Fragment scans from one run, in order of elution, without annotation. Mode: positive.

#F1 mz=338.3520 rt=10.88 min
strong (>30%): 69.0720 79.0586 81.0748 83.0891 91.0579 93.0738 95.0891 97.0693 97.1058 107.0897 109.1052 111.0828 114.0966 121.1065 135.1227
medium (5-30%): 67.0585 77.0439 85.1075 86.0645 100.0799 110.1042 296.3398

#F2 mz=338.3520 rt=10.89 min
strong (>30%): 69.0735 79.0581 81.0743 83.0901 91.0562 93.0739 95.0888 97.0681 97.1060 107.0896 109.1062 121.1061 149.1380
medium (5-30%): 67.0579 77.0436 86.0650 100.0797 111.1214 114.0935 128.1127 135.1190 296.3323

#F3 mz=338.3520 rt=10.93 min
strong (>30%): 69.0737 79.0594 81.0735 83.0889 93.0741 95.0880 97.0694 97.1052 100.0795 107.0911 109.1045 121.1054
medium (5-30%): 67.0589 72.0840 86.0631 91.0574 92.0589 111.0834 111.1228 128.1100 135.1231 296.3380

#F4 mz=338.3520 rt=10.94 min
strong (>30%): 69.0735 79.0579 81.0746 83.0892 91.0590 93.0745 95.0903 97.0683 97.1047 107.0884 111.0836
medium (5-30%): 55.0580 77.0426 86.0661 86.1007 100.0797 109.1080 111.1191 114.0971 121.1076 125.1025 135.1238

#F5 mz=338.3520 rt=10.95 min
strong (>30%): 69.0740 79.0592 81.0732 83.0896 91.0570 93.0742 95.0884 97.0695 97.1052 100.0790 107.0903 111.0859 121.1057 135.1223
medium (5-30%): 83.0540 85.1079 86.0623 86.1001 109.1039 114.0977 125.0999 149.1413

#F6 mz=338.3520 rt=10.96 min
strong (>30%): 69.0735 79.0586 81.0750 83.0899 93.0737 95.0903 97.0694 97.1055 107.0914 111.1204 135.1217
medium (5-30%): 71.0903 72.0858 77.0412 86.0657 91.0591 100.0794 109.1060 111.0862 114.0970 121.1034 149.1395

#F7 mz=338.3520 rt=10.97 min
strong (>30%): 69.0737 79.0580 81.0748 83.0895 91.0589 93.0747 95.0893 97.0688 97.1040 100.0793 107.0905 109.1077 111.1214 121.1056 125.0981
medium (5-30%): 77.0421 83.0506 85.1047 86.0660 111.0857 135.1220 139.1147

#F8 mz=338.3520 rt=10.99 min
strong (>30%): 69.0732 79.0591 81.0728 83.0879 91.0578 93.0738 95.0896 97.1055 107.0913 111.0859
medium (5-30%): 67.0574 77.0413 86.0631 97.0681 100.0813 105.0763 109.1058 111.1227 114.0950 121.1068 128.1092 135.1190

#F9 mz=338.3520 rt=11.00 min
strong (>30%): 67.0587 69.0733 79.0583 81.0750 83.0895 91.0559 93.0738 95.0891 97.0691 97.1058 100.0796 107.0904 109.1040 121.1054 135.1223
medium (5-30%): 72.0840 83.0522 85.1045 86.0620 96.0911 111.0857 125.1003

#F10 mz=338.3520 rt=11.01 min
strong (>30%): 69.0735 79.0587 81.0746 83.0901 93.0750 95.0895 97.1054 100.0802 107.0900 109.1057 111.0867 121.1076 135.1231
medium (5-30%): 77.0440 84.0902 86.0650 95.0807 97.0701 98.1057 114.0967 153.0639 184.0747

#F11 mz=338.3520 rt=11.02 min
strong (>30%): 69.0734 79.0567 81.0742 83.0901 91.0595 93.0729 95.0901 97.0694 97.1047 100.0778 107.0899 109.1027 111.0855 111.1228 114.0964 121.1077 135.1219
medium (5-30%): 67.0566 71.0910 77.0440 86.0630 139.1112

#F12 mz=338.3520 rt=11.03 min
strong (>30%): 69.0745 79.0574 81.0741 83.0896 91.0581 93.0734 95.0897 97.1058 107.0893 109.1066
medium (5-30%): 67.0584 72.0874 83.0523 85.1053 86.0633 86.1002 97.0689 100.0813 111.0830 114.0958 121.1075 135.1245

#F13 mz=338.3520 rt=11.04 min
strong (>30%): 69.0736 79.0576 81.0729 83.0904 85.1055 93.0743 95.0894 97.0675 97.1050 100.0810 107.0901
medium (5-30%): 77.0424 91.0583 109.1035 111.0834 121.1090 125.1013 133.1016 135.1208 149.1376 205.0179 281.0635

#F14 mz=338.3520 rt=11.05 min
strong (>30%): 67.0581 69.0734 79.0565 81.0732 83.0885 91.0581 93.0747 95.0892 97.0664 97.1053 107.0895 109.1052 111.0843 135.1230
medium (5-30%): 84.0890 86.0648 100.0817 114.0930 121.1064 248.9938 265.0310 296.3380

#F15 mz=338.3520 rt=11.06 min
strong (>30%): 69.0740 77.0391 79.0585 81.0735 83.0891 93.0741 95.0894 97.0685 97.1051 100.0807 107.0900 109.1055 121.1029 135.1218 248.9961 265.0275 281.0574
medium (5-30%): 98.1073 207.0436 249.9926 250.9765 267.0197

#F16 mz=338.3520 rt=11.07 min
strong (>30%): 69.0730 79.0576 81.0721 83.0896 93.0747 95.0897 97.1044 107.0903 109.1069 111.0845 121.1051 135.1205 248.9993 265.0277 267.0138 281.0580
medium (5-30%): 77.0437 91.0576 111.1233 191.0091 249.9967 266.0360

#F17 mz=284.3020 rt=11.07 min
strong (>30%): 88.0811 102.0946 284.3056
medium (5-30%): 70.0727 71.0893 74.0665 83.0909 93.0533 93.0738 97.0690 100.0835 106.0923 114.1060 134.0765 139.9612 152.0680 156.9700 158.1613 244.2837 250.9961 258.9378 270.2890

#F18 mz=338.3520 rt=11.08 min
strong (>30%): 83.0888 93.0738 95.0901 248.9950 249.9975 265.0286 281.0612
medium (5-30%): 69.0744 81.0733 97.0693 97.1049 107.0909 111.0847 121.1058 135.1202 205.0251 207.0408 250.9919 266.0277 267.0066 282.0595 283.0578

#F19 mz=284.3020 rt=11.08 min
strong (>30%): 85.1038 88.0802 100.0767 102.0974 284.3004
medium (5-30%): 57.0446 72.0857 89.0733 94.0825 95.0916 107.0912 109.1047 111.0826 156.9631 159.1843 186.1910 205.0193 206.0196 220.7772 228.2455 250.9633 253.9464

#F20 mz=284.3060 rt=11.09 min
strong (>30%): 88.0799 102.0965 106.0928
medium (5-30%): 70.0656 71.0565 74.0624 81.0719 83.0838 83.0924 85.0993 85.1067 102.1116 116.1111 124.0934 144.1437 172.1815 186.1925 194.9674 204.0099 205.0274 240.9259 248.9911

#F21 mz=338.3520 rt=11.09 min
strong (>30%): 248.9967 265.0288 266.0246 281.0579
medium (5-30%): 69.0734 79.0573 81.0727 83.0873 91.0554 93.0741 95.0911 97.0689 97.1065 107.0893 109.1035 111.0836 135.1217 205.0258 207.0383 208.0405 249.9919 282.0600

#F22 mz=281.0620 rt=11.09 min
strong (>30%): 88.0798 102.0978 248.9964
medium (5-30%): 71.0500 74.0680 81.0728 83.0497 91.0612 93.0727 95.0907 107.0901 130.1237 143.0872 174.0384 203.0168 205.0241 207.0390 220.9616 249.9813 250.9774 265.0323 266.0186

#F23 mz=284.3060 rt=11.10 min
strong (>30%): 74.0635 88.0803 102.0958 116.1119 284.3068
medium (5-30%): 69.0724 70.0672 71.0899 72.0807 79.0555 85.1064 99.8658 100.0833 103.0965 109.1044 111.0867 130.1216 138.9540 179.0020 249.9855 250.9821 270.2768

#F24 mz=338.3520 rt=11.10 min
strong (>30%): 248.9958 265.0291 266.0306 267.0178 281.0591
medium (5-30%): 69.0737 77.0448 79.0592 81.0739 83.0903 93.0751 95.0897 97.1063 107.0902 109.1059 121.1033 191.0058 207.0365 209.0164 250.0000 250.9959 282.0602

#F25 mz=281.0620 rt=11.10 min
strong (>30%): 88.0796 102.0982 248.9897
medium (5-30%): 74.0607 79.0556 83.0924 86.0610 97.1083 116.1096 130.1334 133.0155 134.1035 151.0303 155.0955 174.0654 176.9839 178.9713 202.9980 205.0279 250.9796 251.9775 273.9361

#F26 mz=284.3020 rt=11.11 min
strong (>30%): 88.0801
medium (5-30%): 69.9468 70.0714 71.0476 75.0620 79.0614 83.0512 83.0905 86.0660 97.1062 102.0971 106.0913 109.1088 116.1123 138.9637 145.1045 156.9711 191.0991 223.9425 244.2683 265.0197 284.2999

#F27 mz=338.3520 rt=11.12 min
strong (>30%): 81.0746 95.0901 248.9931 265.0300 281.0573
medium (5-30%): 77.0420 79.0566 83.0547 83.0898 93.0755 97.1047 105.0746 107.0905 109.1066 121.1068 135.1199 207.0391 249.9940 250.9891 266.0266 267.0231 282.0626

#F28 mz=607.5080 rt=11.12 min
strong (>30%): 299.2680 300.2679 309.2462 607.5001
medium (5-30%): 81.0736 97.1056 109.1048 243.2400
weak (<5%): 83.0879 123.1194 327.2934 510.0563

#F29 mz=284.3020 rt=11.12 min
strong (>30%): 88.0792
medium (5-30%): 74.0657 85.0689 86.0633 97.0687 102.0956 106.0900 116.1131 116.1240 123.1185 131.1242 155.9892 156.9683 163.9965 178.9678 179.0892 192.9835 194.9890 206.0449 269.2741 270.2877
weak (<5%): 128.0635

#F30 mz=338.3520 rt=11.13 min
strong (>30%): 81.0749 83.0900 93.0753 95.0900 97.1056 107.0890 248.9951 265.0284 281.0615
medium (5-30%): 69.0740 79.0576 83.0486 91.0583 97.0707 109.1042 121.1089 191.0084 207.0422 249.9974 250.9710 266.0299 283.0559

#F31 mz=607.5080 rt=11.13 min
strong (>30%): 299.2691 309.2480 607.5049
medium (5-30%): 81.0739 85.1055 109.1049 123.1169 142.9577 165.1679 243.2429 300.2698 310.2478 321.2542 476.3246
weak (<5%): 591.9854

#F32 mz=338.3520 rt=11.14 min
strong (>30%): 69.0741 81.0741 83.0861 93.0751 95.0894 97.0697 97.1046 107.0885 121.1059 135.1198 248.9984 249.9899 250.9929 265.0257 266.0310 281.0597
medium (5-30%): 86.1006 100.0790 205.0253 248.9844 267.0327 282.0589

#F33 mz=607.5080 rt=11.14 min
strong (>30%): 299.2685 309.2499 607.5126
medium (5-30%): 81.0764 95.0929 109.1054 123.1201 244.2356 298.2108 300.2674 310.2476 321.2551
weak (<5%): 67.0534 97.0655 101.0643 117.0672 142.9529

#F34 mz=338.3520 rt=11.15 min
strong (>30%): 69.0755 79.0572 81.0737 83.0908 93.0747 95.0904 97.0687 97.1050 107.0908 109.1052 121.1054 248.9961 281.0613
medium (5-30%): 72.0850 77.0423 91.0582 96.0868 111.0866 207.0412 265.0301 267.0139 282.0606

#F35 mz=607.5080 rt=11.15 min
strong (>30%): 299.2658 309.2494 607.5051
medium (5-30%): 81.0740 88.0239 95.0921 97.1017 97.1121 109.1084 123.1228 151.1505 207.1620 207.2175 300.2718 310.2652 321.2492 512.0483 566.3381
weak (<5%): 85.1000 139.0367 368.9037 524.1046

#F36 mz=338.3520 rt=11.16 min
strong (>30%): 69.0734 79.0582 81.0727 83.0894 91.0571 93.0724 95.0890 97.1056 109.1020 111.0855 265.0274
medium (5-30%): 94.0753 97.0691 100.0807 105.0743 107.0878 135.1182 135.1259 142.1353 192.0105 248.9939 281.0630

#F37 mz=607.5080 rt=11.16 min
strong (>30%): 299.2678 309.2491 607.5068
medium (5-30%): 67.0586 81.0744 85.0722 85.1050 95.0914 97.1068 109.1095 137.1363 151.1567 198.0984 243.2410 300.2739 310.2514 510.0599 526.1097 567.1011
weak (<5%): 468.0416 511.3175

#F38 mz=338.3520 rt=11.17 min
strong (>30%): 67.0561 69.0733 77.0426 79.0575 81.0742 83.0897 91.0582 93.0742 95.0891 97.1069 100.0797 104.1059 107.0885 109.1030 111.0865 121.1052 135.1197 265.0242
medium (5-30%): 55.0574 86.0620 177.1733 184.1733

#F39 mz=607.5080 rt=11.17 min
strong (>30%): 299.2651 309.2510 607.5090
medium (5-30%): 81.0732 85.1058 95.0916 97.1071 109.1082 123.1234 197.0903 243.2354 300.2677 310.2485 332.0653 339.2426 426.0203 468.0377
weak (<5%): 111.1240 142.9472

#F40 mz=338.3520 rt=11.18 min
strong (>30%): 67.0581 69.0732 81.0738 83.0875 86.0979 91.0567 93.0753 95.0882 97.0695 97.1058 107.0894 109.1059 111.0825 121.1059 248.9967
medium (5-30%): 79.0593 93.0649 93.0701 100.1139 125.1025 135.1193 224.1184

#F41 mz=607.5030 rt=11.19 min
strong (>30%): 299.2644 309.2495 607.5077
medium (5-30%): 81.0732 82.0679 95.0900 109.1067 110.1058 117.0553 243.2365 249.2154 299.3159 300.2703 322.2442 405.0941 414.1350 461.3848
weak (<5%): 301.2695 315.1973 423.2414

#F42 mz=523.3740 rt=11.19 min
strong (>30%): 523.3724
medium (5-30%): 140.9947 298.3557 390.0946 468.1297 505.3511
weak (<5%): 119.0935 154.1639 183.0579 244.2687 248.2219 283.2701 292.9897 299.3569 303.1324 313.2697 317.1566 328.9723 384.9279 397.3271 485.3547 505.4002

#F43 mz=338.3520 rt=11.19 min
strong (>30%): 69.0711 79.0576 81.0741 83.0894 93.0734 97.1046 107.0844 135.1242
medium (5-30%): 67.0598 71.0893 72.0823 77.0461 83.0531 86.0983 91.0565 95.0899 109.1050 111.0854 121.1082 149.1343 184.0769 248.9940

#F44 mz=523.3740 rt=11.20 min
strong (>30%): 523.3743
medium (5-30%): 82.0792 97.0169 181.1163 211.0908 298.3539 304.1185 309.3344 481.3150
weak (<5%): 83.0967 93.0763 159.1220 200.2130 207.0390 257.0486 284.1184 344.8876 354.0356 364.1126 381.2433 403.1244 423.9449

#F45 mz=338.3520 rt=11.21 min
strong (>30%): 55.0597 69.0731 81.0730 83.0887 91.0589 93.0733 95.0885 97.1047 107.0921 111.0866 121.1073 135.1184
medium (5-30%): 67.0583 71.0892 77.0435 79.0589 98.1076 100.0801 109.1033 114.0974 139.1158 177.1622

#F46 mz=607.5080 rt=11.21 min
strong (>30%): 299.2678 309.2434 607.5020
medium (5-30%): 81.0742 117.0588 273.7687 300.2659 310.2511 321.2451
weak (<5%): 95.0924 137.1380

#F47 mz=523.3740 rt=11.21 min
strong (>30%): 523.3782
medium (5-30%): 79.0547 95.0898 105.0724 135.1219 137.0587 151.0732 209.0845 211.1004 212.8596 237.1206 251.0680 270.3192 282.0588 285.1367 313.2860 326.9669 328.9817 335.2454 366.1474 406.1135 441.3391

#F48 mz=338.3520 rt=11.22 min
strong (>30%): 69.0740 79.0578 81.0744 83.0900 93.0748 95.0901 97.0688 97.1057 107.0915 109.1052 111.1129 121.1034
medium (5-30%): 72.0790 86.0621 98.1001 100.0833 105.0737 135.1217 149.1378 180.9718 184.0779 188.9854

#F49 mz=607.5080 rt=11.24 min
strong (>30%): 299.2502 299.2672 309.2496 607.5074
medium (5-30%): 69.0744 81.0664 81.0760 95.0894 97.1037 109.1040 137.1349 243.2367 300.2679 301.2824 309.2816 310.2617 321.2401 321.2713 353.8384 381.9193
weak (<5%): 89.0628 185.1375

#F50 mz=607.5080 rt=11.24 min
strong (>30%): 299.2678 607.5007
medium (5-30%): 81.0731 95.0902 96.0919 109.1052 137.1434 236.2422 243.2415 300.2678 309.2498 310.2577 321.2514 421.2097 470.0412 567.3743 571.4165
weak (<5%): 83.0901 244.2416 414.1480

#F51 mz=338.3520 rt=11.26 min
strong (>30%): 69.0743 79.0555 81.0745 83.0891 86.0639 93.0720 95.0893 97.0701 97.1047 100.0789 107.0865 135.1184 281.0583
medium (5-30%): 77.0418 91.0596 98.0997 111.1202 121.1087 123.1193 193.0262 195.1714 248.9971

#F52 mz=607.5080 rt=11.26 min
strong (>30%): 299.2669 309.2477 607.5047
medium (5-30%): 71.0903 81.0725 95.0883 109.1062 123.1235 123.1372 211.1060 243.2398 300.2655 309.2303 310.2530 415.3098 468.0417 510.0545
weak (<5%): 125.1340 321.2544

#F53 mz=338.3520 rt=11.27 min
strong (>30%): 69.0736 81.0735 83.0897 91.0584 93.0760 95.0899 107.0893 121.1059 248.9968 265.0287 281.0598
medium (5-30%): 67.0558 79.0567 96.0899 97.0702 97.1039 105.0745 109.1077 114.0948 207.0405 250.0002 267.0180

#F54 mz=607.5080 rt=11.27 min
strong (>30%): 299.2675 309.2486 607.5056
medium (5-30%): 83.0903 95.0873 111.1228 117.0613 137.1312 270.2515 300.2679 310.2527
weak (<5%): 142.9572 236.2474

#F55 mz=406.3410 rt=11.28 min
strong (>30%): 147.0712
medium (5-30%): 143.0889 149.0492 196.1181 205.0156 248.9907 249.0054 265.0207 281.0549 360.3288 361.3359
weak (<5%): 128.0691 173.1330 184.9949 266.9759 286.2901

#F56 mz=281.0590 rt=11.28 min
strong (>30%): 192.9827 248.9957 250.9740 252.9680
medium (5-30%): 88.0779 93.0761 105.0766 133.0085 134.0990 136.0706 142.0849 149.0928 173.0750 179.9697 196.9866 205.0248 206.0292 207.0166 221.1423 250.0043 251.9720 265.1383

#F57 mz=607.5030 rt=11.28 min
strong (>30%): 299.2670 607.5041
medium (5-30%): 81.0757 95.0894 109.1068 243.2417 300.2746 309.2491 468.0348 566.2823
weak (<5%): 356.1358 403.4093 509.2981

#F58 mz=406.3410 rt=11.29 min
strong (>30%): 147.0707 149.0406 149.0519 265.0246 281.0591
medium (5-30%): 73.0506 86.0890 119.0948 131.0433 142.0837 153.0176 153.0305 196.1187 207.0363 249.0089 250.9778 265.0391 265.1635 266.9809 269.9794 310.1644 360.3361

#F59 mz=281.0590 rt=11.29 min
strong (>30%): 248.9962 251.1156 265.0247 266.0289 267.0141
medium (5-30%): 81.0745 105.0765 121.0628 154.0978 160.8960 181.0719 205.0231 206.0197 213.9854 222.9475 229.2674 238.9344 248.1266 249.9922 251.0050 252.9550 265.1305

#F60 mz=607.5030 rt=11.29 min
strong (>30%): 299.2670 309.2512 607.5031
medium (5-30%): 81.0778 85.1048 95.0882 97.1049 109.1065 111.1160 123.1206 142.9538 149.1354 160.9695 243.2345 300.2698 356.1076 563.3427
weak (<5%): 96.0901 196.1759 236.2434 432.4281 510.0445

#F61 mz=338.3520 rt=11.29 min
strong (>30%): 83.0893 93.0738 135.1251 207.0357 248.9966 250.9814 265.0276 281.0649
medium (5-30%): 69.0704 72.0848 79.0582 81.0733 97.0671 97.1062 111.0854 121.1060 191.0037 192.9840 249.9967 266.0255 267.0182 282.0609

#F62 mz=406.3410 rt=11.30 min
strong (>30%): 147.0718 149.0519 153.0187 265.0292 281.0583
medium (5-30%): 73.0478 94.0612 95.0870 119.0841 120.0809 131.0428 131.0925 132.0709 149.1431 165.9878 167.0621 207.0392 248.9861 265.0677 265.1374 299.0714 360.3282

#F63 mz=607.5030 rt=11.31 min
strong (>30%): 299.2688 309.2485 607.5038
medium (5-30%): 95.0886 109.1027 137.1342 142.9522 236.2551 243.2381 310.2522 321.2531 511.3362
weak (<5%): 69.0731 97.1066 111.1160 283.2772 300.2730 347.2658 512.0557
